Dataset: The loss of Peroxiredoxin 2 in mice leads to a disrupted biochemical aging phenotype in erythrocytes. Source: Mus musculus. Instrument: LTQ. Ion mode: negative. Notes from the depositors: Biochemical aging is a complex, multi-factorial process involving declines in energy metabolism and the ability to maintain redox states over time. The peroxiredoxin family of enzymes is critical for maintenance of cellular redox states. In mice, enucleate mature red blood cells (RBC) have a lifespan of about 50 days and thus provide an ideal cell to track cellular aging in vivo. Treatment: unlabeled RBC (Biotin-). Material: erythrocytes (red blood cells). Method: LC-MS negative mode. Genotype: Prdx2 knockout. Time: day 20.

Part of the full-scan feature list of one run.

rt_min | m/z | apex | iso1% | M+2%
0.68 | 218.8 | 6.7e4 | - | -
0.68 | 633.2 | 4.6e4 | - | -
0.68 | 137.1 | 4.1e4 | - | -
0.68 | 234.9 | 3.5e4 | - | -
0.68 | 202.9 | 3.3e4 | - | -
0.68 | 434.6 | 3.3e4 | - | -
0.68 | 250.8 | 3.1e4 | - | -
0.68 | 487.8 | 3.0e4 | - | -
0.68 | 252.6 | 2.8e4 | - | -
0.68 | 220.9 | 2.8e4 | - | -
0.68 | 528.3 | 2.6e4 | - | -
0.68 | 260.2 | 2.6e4 | - | -
0.68 | 424.5 | 2.6e4 | - | -
0.68 | 506.0 | 2.4e4 | - | -
0.68 | 302.5 | 2.4e4 | - | -
0.68 | 442.6 | 2.3e4 | - | -
0.68 | 626.6 | 2.2e4 | - | -
0.68 | 580.7 | 2.1e4 | - | -
0.68 | 127.1 | 2.1e4 | - | -
0.68 | 648.4 | 2.1e4 | - | -
0.68 | 616.5 | 2.1e4 | - | -
0.68 | 240.8 | 2.0e4 | - | -
0.68 | 498.6 | 1.9e4 | - | -
0.68 | 594.4 | 1.9e4 | - | -
0.68 | 622.7 | 1.9e4 | - | -
0.68 | 420.8 | 1.8e4 | - | -
0.68 | 410.7 | 1.7e4 | - | -
0.68 | 400.6 | 1.7e4 | - | -
0.68 | 553.7 | 1.7e4 | - | -
0.68 | 406.7 | 1.7e4 | - | -
0.68 | 435.7 | 1.7e4 | - | -
0.68 | 606.4 | 1.7e4 | - | -
0.68 | 523.9 | 1.6e4 | - | -
0.68 | 423.7 | 1.6e4 | - | -
0.68 | 343.9 | 1.6e4 | - | -
0.68 | 436.7 | 1.5e4 | - | -
0.68 | 464.7 | 1.5e4 | - | -
0.68 | 419.7 | 1.5e4 | - | -
0.68 | 614.4 | 1.5e4 | - | -
0.68 | 568.2 | 1.5e4 | - | -
0.68 | 256.8 | 1.4e4 | - | -
0.68 | 161.0 | 4.5e5 | - | -
0.68 | 145.0 | 3.7e5 | - | -
0.68 | 244.8 | 2.5e5 | 9 | 9
0.68 | 305.2 | 2.0e5 | 34 | -
0.68 | 228.8 | 1.1e5 | - | -
0.68 | 344.6 | 1.1e5 | - | -
0.68 | 466.4 | 7.5e4 | - | -
0.68 | 328.7 | 7.4e4 | - | -
0.68 | 366.6 | 6.9e4 | 16 | 24
0.68 | 360.7 | 6.3e4 | - | -
0.68 | 382.6 | 5.6e4 | - | -
0.68 | 266.8 | 5.5e4 | - | -
0.68 | 450.4 | 5.4e4 | 24 | -
0.68 | 163.0 | 4.8e4 | - | -
0.68 | 566.3 | 4.6e4 | 42 | -
0.68 | 649.2 | 4.4e4 | - | -
0.68 | 350.7 | 4.3e4 | 20 | -
0.68 | 404.7 | 3.5e4 | 35 | -
0.68 | 482.6 | 3.4e4 | 30 | -
0.68 | 282.8 | 3.4e4 | - | -
0.68 | 129.1 | 3.4e4 | - | -
0.68 | 671.1 | 3.3e4 | 68 | -
0.68 | 650.3 | 3.3e4 | 41 | -
0.68 | 634.2 | 3.3e4 | 52 | -
0.68 | 550.4 | 3.2e4 | 48 | -
0.68 | 556.1 | 3.1e4 | - | -
0.68 | 488.6 | 3.1e4 | 35 | -
0.68 | 504.5 | 3.0e4 | - | -
0.68 | 334.6 | 2.8e4 | - | -
0.68 | 346.9 | 2.8e4 | - | -
0.68 | 444.6 | 2.8e4 | - | -
0.68 | 549.6 | 2.7e4 | - | -
0.68 | 443.9 | 2.7e4 | - | -
0.68 | 588.5 | 2.7e4 | 43 | -
0.68 | 539.8 | 2.7e4 | 53 | -
0.68 | 500.5 | 2.6e4 | - | -
0.68 | 472.6 | 2.6e4 | 42 | -
0.68 | 527.5 | 2.5e4 | - | -
0.68 | 512.7 | 2.5e4 | - | -
0.68 | 456.7 | 2.5e4 | - | -
0.68 | 477.9 | 2.4e4 | 41 | -
0.68 | 440.6 | 2.3e4 | - | -
0.68 | 388.7 | 2.3e4 | - | -
0.68 | 486.5 | 2.3e4 | - | -
0.68 | 474.5 | 2.2e4 | - | -
0.68 | 398.6 | 2.2e4 | - | -
0.68 | 458.5 | 2.2e4 | - | -
0.68 | 420.5 | 2.2e4 | - | -
0.68 | 609.9 | 2.1e4 | - | -
0.68 | 328.0 | 2.1e4 | - | -
0.68 | 490.3 | 2.0e4 | - | -
0.68 | 548.7 | 2.0e4 | - | -
0.68 | 598.4 | 2.0e4 | - | -
0.68 | 447.8 | 1.9e4 | - | -
0.68 | 605.7 | 1.9e4 | - | -
0.68 | 552.1 | 1.9e4 | - | -
0.68 | 621.6 | 1.9e4 | - | -
0.68 | 656.5 | 1.9e4 | - | -
0.68 | 696.2 | 1.8e4 | - | -
0.68 | 480.7 | 1.8e4 | - | -
0.68 | 781.8 | 1.8e4 | - | -
0.68 | 529.8 | 1.8e4 | - | -
0.68 | 617.0 | 1.8e4 | - | -
0.68 | 692.7 | 1.8e4 | - | -
0.68 | 455.7 | 1.7e4 | - | -
0.68 | 596.2 | 1.7e4 | - | -
0.68 | 362.7 | 1.7e4 | - | -
0.68 | 445.6 | 1.7e4 | - | -
0.68 | 581.7 | 1.7e4 | - | -
0.68 | 519.2 | 1.7e4 | - | -
0.68 | 508.9 | 1.7e4 | - | -
0.68 | 562.3 | 1.6e4 | - | -
0.68 | 646.2 | 1.6e4 | - | -
0.68 | 545.8 | 1.6e4 | - | -
0.68 | 543.0 | 1.6e4 | - | -
0.68 | 674.3 | 1.6e4 | - | -
0.68 | 661.7 | 1.6e4 | - | -
0.68 | 533.5 | 1.6e4 | - | -
0.68 | 272.9 | 1.6e4 | - | -
0.68 | 723.0 | 1.5e4 | - | -
0.68 | 511.5 | 1.5e4 | - | -
0.68 | 506.4 | 1.5e4 | - | -
0.68 | 544.0 | 1.5e4 | - | -
0.68 | 726.2 | 1.5e4 | - | -
0.68 | 416.6 | 1.5e4 | - | -
0.68 | 461.4 | 1.5e4 | - | -
0.68 | 667.9 | 1.5e4 | - | -
0.68 | 288.9 | 1.5e4 | - | -
0.68 | 522.5 | 1.5e4 | - | -
0.69 | 260.8 | 1.6e5 | 12 | 17
0.69 | 450.7 | 3.7e4 | 35 | -
0.69 | 189.1 | 3.5e4 | - | -
0.69 | 482.4 | 3.3e4 | 31 | -
0.69 | 428.5 | 3.2e4 | - | -
0.69 | 467.8 | 2.7e4 | - | -
0.69 | 429.7 | 2.3e4 | - | -
0.69 | 412.1 | 2.3e4 | - | -
0.69 | 582.3 | 2.3e4 | - | -
0.69 | 698.4 | 2.3e4 | - | -
0.69 | 384.7 | 2.1e4 | - | -
0.69 | 465.9 | 2.0e4 | - | -
0.69 | 360.0 | 2.0e4 | - | -
0.69 | 519.7 | 2.0e4 | - | -
0.69 | 628.1 | 2.0e4 | - | -
0.69 | 497.7 | 1.9e4 | - | -
0.69 | 707.7 | 1.9e4 | - | -
0.69 | 450.0 | 1.9e4 | - | -
0.69 | 575.6 | 1.8e4 | - | -
0.69 | 607.5 | 1.8e4 | - | -
0.69 | 620.7 | 1.8e4 | - | -
0.69 | 617.8 | 1.8e4 | - | -
0.69 | 523.0 | 1.7e4 | - | -
0.69 | 652.1 | 1.7e4 | - | -
0.69 | 827.1 | 1.7e4 | - | -
0.69 | 398.0 | 1.7e4 | - | -
0.69 | 452.6 | 1.7e4 | - | -
0.69 | 653.1 | 1.6e4 | - | -
0.69 | 493.7 | 1.6e4 | - | -
0.69 | 586.6 | 1.6e4 | - | -
0.69 | 688.4 | 1.6e4 | - | -
0.69 | 537.6 | 1.6e4 | - | -
0.69 | 521.7 | 1.5e4 | - | -
0.69 | 645.3 | 1.5e4 | - | -
0.69 | 678.0 | 1.5e4 | - | -
0.69 | 476.8 | 1.5e4 | - | -
0.69 | 513.9 | 1.4e4 | - | -
0.70 | 212.7 | 4.2e4 | - | -
0.70 | 426.1 | 3.6e4 | - | -
0.70 | 453.7 | 2.9e4 | - | -
0.70 | 491.5 | 2.7e4 | 46 | -
0.70 | 682.1 | 2.1e4 | - | -
0.70 | 794.6 | 2.1e4 | - | -
0.70 | 702.0 | 2.1e4 | - | -
0.70 | 475.7 | 2.0e4 | - | -
0.70 | 471.8 | 1.9e4 | - | -
0.70 | 736.2 | 1.9e4 | - | -
0.70 | 346.0 | 1.8e4 | - | -
0.70 | 675.3 | 1.8e4 | - | -
0.70 | 554.6 | 1.8e4 | - | -
0.70 | 553.3 | 1.8e4 | - | -
0.70 | 573.6 | 1.7e4 | - | -
0.70 | 618.2 | 1.6e4 | - | -
0.70 | 620.2 | 1.6e4 | - | -
0.70 | 509.8 | 1.5e4 | - | -
0.70 | 787.1 | 1.5e4 | 64 | -
0.70 | 611.8 | 1.5e4 | - | -
0.70 | 292.0 | 1.4e4 | - | -
0.71 | 285.2 | 5.4e4 | - | -
0.71 | 369.8 | 5.4e4 | 31 | -
0.71 | 179.1 | 5.2e4 | - | -
0.71 | 469.7 | 5.0e4 | 31 | -
0.71 | 268.0 | 4.9e4 | - | -
0.71 | 222.1 | 3.8e4 | 22 | -
0.71 | 595.0 | 3.6e4 | 20 | -
0.71 | 276.2 | 3.5e4 | 30 | -
0.71 | 372.0 | 3.3e4 | - | -
0.71 | 407.8 | 2.3e4 | - | -
0.71 | 252.0 | 2.2e4 | - | -
0.71 | 569.3 | 2.2e4 | - | -
0.71 | 756.4 | 1.9e4 | - | -
0.71 | 741.2 | 1.8e4 | - | -
0.71 | 572.5 | 1.7e4 | - | -
0.71 | 183.1 | 1.7e4 | - | -
0.71 | 585.4 | 1.7e4 | - | -
0.71 | 856.3 | 1.7e4 | - | -
0.71 | 574.8 | 1.7e4 | - | -
0.71 | 529.5 | 1.7e4 | - | -
0.71 | 777.6 | 1.6e4 | - | -
0.71 | 224.1 | 1.6e4 | - | -
0.71 | 629.3 | 1.5e4 | - | -
0.71 | 719.0 | 1.4e4 | - | -
0.71 | 491.1 | 1.4e4 | - | -
0.71 | 186.1 | 1.1e6 | 8 | 4
0.71 | 185.3 | 2.9e5 | - | -
0.71 | 232.1 | 1.5e5 | 14 | -
0.71 | 286.0 | 1.5e5 | 15 | 12
0.71 | 270.0 | 1.3e5 | 13 | 9
0.71 | 373.0 | 1.0e5 | 16 | 10
0.71 | 411.1 | 7.4e4 | - | -
0.71 | 269.3 | 4.7e4 | - | -
0.71 | 124.1 | 3.7e4 | - | -
0.71 | 229.9 | 3.7e4 | - | -
0.71 | 106.4 | 3.5e4 | - | -
0.71 | 184.2 | 3.4e4 | - | -
0.71 | 323.9 | 2.9e4 | - | -
0.71 | 485.8 | 2.8e4 | 35 | -
0.71 | 391.8 | 2.3e4 | - | -
0.71 | 632.9 | 2.1e4 | - | -
0.71 | 511.8 | 2.1e4 | - | -
0.71 | 610.7 | 2.0e4 | - | -
0.71 | 668.9 | 1.9e4 | - | -
0.71 | 105.2 | 1.8e4 | - | -
0.71 | 793.3 | 1.8e4 | - | -
0.71 | 556.7 | 1.7e4 | 55 | -
0.71 | 680.8 | 1.6e4 | - | -
0.71 | 871.6 | 1.6e4 | - | -
0.71 | 494.9 | 1.6e4 | - | -
0.71 | 594.2 | 1.6e4 | - | -
0.71 | 592.6 | 1.5e4 | - | -
0.71 | 699.6 | 1.5e4 | - | -
0.71 | 578.7 | 1.5e4 | - | -
0.71 | 830.0 | 1.5e4 | 69 | -
0.72 | 385.8 | 4.9e4 | - | -
0.72 | 269.0 | 3.9e4 | - | -
0.72 | 395.1 | 3.5e4 | - | -
0.72 | 510.7 | 2.8e4 | - | -
0.72 | 353.8 | 2.3e4 | - | -
0.72 | 637.2 | 2.3e4 | - | -
0.72 | 507.7 | 2.1e4 | - | -
0.72 | 468.6 | 1.9e4 | - | -
0.72 | 313.9 | 1.6e4 | - | -
0.72 | 432.9 | 1.5e4 | - | -
0.72 | 449.0 | 1.5e4 | - | -
0.72 | 570.8 | 1.5e4 | - | -
0.73 | 636.1 | 1.5e4 | - | -
0.73 | 484.9 | 1.4e4 | - | -
0.74 | 128.2 | 2.5e4 | - | -
0.74 | 178.2 | 2.0e4 | - | -
0.76 | 173.1 | 4.6e4 | - | -
0.76 | 154.1 | 2.0e4 | - | -
0.77 | 306.1 | 9.2e5 | 12 | 7
0.77 | 344.1 | 6.9e4 | 18 | -
0.77 | 328.1 | 4.2e4 | - | -
0.77 | 355.1 | 3.0e4 | 21 | 15
0.77 | 130.2 | 2.8e4 | - | -
0.77 | 152.8 | 2.4e4 | - | -
0.77 | 354.4 | 2.3e4 | - | -
0.78 | 612.8 | 3.1e4 | - | -
0.78 | 409.1 | 1.9e4 | - | -
0.78 | 207.8 | 1.9e4 | 20 | 13
0.78 | 225.9 | 1.4e4 | - | -
0.79 | 150.9 | 5.1e5 | 6 | -
0.79 | 107.0 | 2.0e5 | - | -
0.79 | 149.0 | 5.2e4 | - | -
0.79 | 122.2 | 2.6e4 | - | -
0.80 | 346.1 | 1.1e5 | 14 | 3
0.83 | 228.0 | 1.1e5 | 16 | 7
0.95 | 263.8 | 5.7e4 | 16 | -
1.02 | 122.3 | 1.7e4 | - | -
1.11 | 151.0 | 3.6e5 | 6 | 6
1.22 | 455.0 | 7.5e4 | 18 | 13
1.22 | 168.1 | 7.5e4 | 12 | -
1.25 | 135.0 | 2.8e4 | - | -
1.32 | 661.8 | 5.0e5 | 24 | 5
1.38 | 243.0 | 2.2e4 | 15 | -
1.40 | 218.1 | 3.5e4 | 12 | 4
1.40 | 133.2 | 8.2e5 | 8 | -
1.40 | 194.8 | 3.6e4 | 10 | -
1.40 | 178.9 | 2.5e4 | 12 | -
1.53 | 138.1 | 5.1e4 | - | -
1.72 | 121.1 | 5.6e4 | - | -
1.80 | 435.0 | 4.0e4 | 25 | 7
1.88 | 240.1 | 1.4e4 | - | -
1.89 | 172.2 | 5.2e5 | 10 | 1
1.89 | 233.8 | 1.9e4 | 15 | -
1.89 | 171.3 | 4.9e4 | - | -
1.92 | 435.0 | 1.9e4 | 23 | 10
2.08 | 443.0 | 1.6e4 | 18 | 10
2.15 | 625.8 | 5.1e4 | 33 | 8
2.15 | 208.2 | 1.9e6 | 13 | 2
2.15 | 417.0 | 2.4e5 | 24 | 5
2.15 | 207.2 | 1.3e5 | - | -
2.15 | 416.2 | 5.3e4 | - | -
2.15 | 253.9 | 5.1e4 | - | -
2.15 | 624.9 | 1.6e4 | - | -
2.21 | 161.0 | 2.4e4 | - | -
2.23 | 359.1 | 2.1e4 | 22 | 4
2.55 | 115.2 | 1.8e4 | - | -
2.65 | 122.9 | 1.3e5 | - | -
2.87 | 213.1 | 3.2e4 | - | -
2.87 | 274.8 | 1.6e4 | 11 | -
2.89 | 198.1 | 2.6e6 | 11 | 29
2.89 | 396.8 | 1.4e5 | 25 | -
2.89 | 259.7 | 1.2e5 | 17 | 25
2.89 | 398.8 | 7.8e4 | 21 | 21
2.89 | 243.8 | 4.3e4 | 19 | -
2.89 | 258.9 | 2.3e4 | - | -
2.92 | 106.5 | 1.9e4 | - | -
3.10 | 226.1 | 1.7e4 | - | -
3.13 | 242.0 | 4.2e5 | 14 | -
3.13 | 244.0 | 3.8e5 | 9 | 1
3.13 | 486.7 | 3.6e4 | 30 | -
3.13 | 484.6 | 1.9e4 | 38 | -
3.13 | 303.6 | 1.5e4 | - | -
3.13 | 488.7 | 1.5e4 | 25 | -
3.16 | 462.2 | 2.1e4 | 25 | 12
3.22 | 462.2 | 1.4e4 | 20 | 14
3.38 | 252.0 | 1.5e4 | - | -
3.67 | 143.2 | 2.7e4 | - | -
3.82 | 281.2 | 1.5e4 | - | -
3.96 | 150.1 | 1.5e4 | - | -
4.01 | 317.6 | 1.7e4 | - | -
4.07 | 158.2 | 3.5e6 | 9 | 1
4.07 | 157.5 | 6.0e5 | - | -
4.07 | 204.1 | 2.5e4 | 21 | -
4.07 | 587.7 | 2.0e4 | - | -
4.07 | 219.2 | 1.6e4 | - | -
4.07 | 156.4 | 4.1e4 | - | -
4.11 | 106.4 | 2.4e4 | - | -
4.11 | 143.2 | 2.7e5 | 11 | -
4.11 | 587.8 | 2.0e4 | 25 | 11
4.11 | 664.3 | 1.7e4 | 40 | 8
4.13 | 604.1 | 2.3e4 | - | -
4.38 | 512.2 | 6.8e4 | 29 | 11
4.39 | 229.0 | 3.3e4 | 13 | -
4.46 | 347.9 | 5.6e4 | 16 | 3
4.61 | 211.1 | 1.6e4 | - | -
4.62 | 157.2 | 9.2e4 | - | -
4.66 | 293.1 | 2.3e5 | 20 | 4
4.69 | 243.2 | 3.8e5 | 13 | 2
4.70 | 106.4 | 2.8e4 | - | -
4.72 | 375.0 | 3.5e4 | 20 | -
4.75 | 305.1 | 4.0e4 | 20 | 5
4.80 | 424.8 | 5.8e4 | - | -
4.80 | 362.9 | 2.7e4 | 14 | -
4.81 | 311.1 | 2.6e4 | - | -
4.83 | 145.0 | 5.1e4 | - | -
4.84 | 299.2 | 3.6e4 | 20 | -
4.86 | 313.2 | 1.1e5 | 18 | 4
4.93 | 190.3 | 6.6e6 | 10 | 1
4.93 | 189.5 | 1.7e6 | - | -
4.93 | 188.5 | 1.9e5 | - | -
4.93 | 236.1 | 5.2e4 | 10 | 5
4.93 | 106.4 | 4.0e4 | - | -
4.93 | 381.2 | 3.1e4 | 25 | -
4.93 | 250.9 | 2.2e4 | - | -
4.93 | 380.3 | 1.7e4 | - | -
4.94 | 257.2 | 2.6e4 | - | -
4.94 | 187.4 | 2.3e4 | - | -
4.96 | 171.2 | 6.6e4 | - | -
4.96 | 297.2 | 6.5e4 | 23 | -
5.01 | 645.0 | 2.9e4 | 42 | 11
5.02 | 474.7 | 6.2e4 | 13 | -
5.02 | 412.8 | 2.7e4 | - | -
5.02 | 339.2 | 2.1e4 | 25 | -
5.02 | 277.2 | 2.9e4 | - | -
5.04 | 257.2 | 2.0e4 | 20 | -
5.06 | 211.2 | 1.9e4 | - | -
5.07 | 271.2 | 5.3e4 | 13 | -
5.07 | 279.2 | 2.8e4 | 23 | -
5.07 | 292.0 | 2.4e4 | - | -
5.07 | 330.5 | 1.7e4 | - | -
5.08 | 339.3 | 7.6e4 | 29 | -
5.10 | 106.0 | 1.8e4 | - | -
5.10 | 377.7 | 3.1e4 | 24 | -
5.10 | 316.3 | 1.6e4 | - | -
5.11 | 341.2 | 4.9e4 | 26 | 12
5.12 | 277.1 | 3.1e5 | 18 | -
5.12 | 338.7 | 1.3e5 | 18 | -
5.12 | 338.0 | 1.9e4 | - | -
5.13 | 149.2 | 3.9e4 | - | -
5.13 | 353.2 | 2.0e4 | 29 | -
5.14 | 310.8 | 2.6e5 | 16 | -
5.14 | 249.2 | 2.5e5 | 15 | -
5.14 | 194.2 | 2.2e4 | - | -
5.15 | 317.6 | 2.7e4 | - | -
5.15 | 370.8 | 2.4e4 | - | -
5.15 | 742.2 | 7.5e4 | 36 | 17
5.17 | 362.7 | 2.0e4 | 28 | -
